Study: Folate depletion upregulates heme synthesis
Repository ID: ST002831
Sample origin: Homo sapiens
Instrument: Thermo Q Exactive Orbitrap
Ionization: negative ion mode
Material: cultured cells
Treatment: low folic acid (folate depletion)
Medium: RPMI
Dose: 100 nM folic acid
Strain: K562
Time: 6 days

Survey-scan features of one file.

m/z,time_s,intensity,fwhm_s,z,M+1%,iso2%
488.782,1173,1.4e5,7,-,-,-
178.934,1173,1.1e5,15,-,-,-
554.755,1173,9.0e4,5,-,-,-
676.695,1173,8.1e4,4,-,-,-
448.790,1174,2.4e5,7,1,10,23
570.728,1174,8.5e4,6,-,-,-
118.958,1175,4.7e5,9,-,-,-
382.818,1175,2.7e5,9,1,4,23
464.763,1175,2.7e5,7,1,12,25
156.952,1175,2.0e5,22,-,-,-
504.755,1175,1.4e5,7,-,-,-
520.730,1175,1.2e5,8,-,-,-
586.702,1175,1.0e5,7,-,-,-
342.825,1176,5.3e5,12,-,-,-
182.931,1177,7.0e5,26,1,3,-
95.986,1177,3.5e5,9,-,-,-
398.792,1177,3.1e5,12,1,4,25
602.676,1177,1.1e5,9,-,-,-
480.737,1178,2.3e5,13,1,11,49
344.823,1178,9.4e4,12,-,-,-
140.940,1179,1.5e5,26,-,-,-
200.942,1179,1.4e5,24,-,-,-
536.703,1179,1.2e5,10,-,-,-
618.652,1179,1.1e5,14,-,-,-
756.565,1179,7.5e4,15,-,-,-
320.843,1182,1.9e5,20,-,-,-
221.890,1182,8.9e4,22,-,-,-
222.885,1183,5.6e5,21,-,-,-
278.851,1184,3.2e5,22,-,-,-
254.863,1184,1.5e5,25,-,-,-
636.623,1184,1.0e5,27,-,-,-
177.931,1184,1.0e5,22,-,-,-
116.955,1184,1.0e5,15,-,-,-
554.677,1185,8.7e4,30,-,-,-
414.766,1186,5.6e5,23,1,6,35
496.711,1186,4.1e5,24,1,6,42
74.968,1186,3.5e5,28,-,-,-
360.797,1186,3.0e5,19,-,-,-
172.917,1186,2.1e5,39,-,-,-
172.926,1186,1.9e5,24,-,-,-
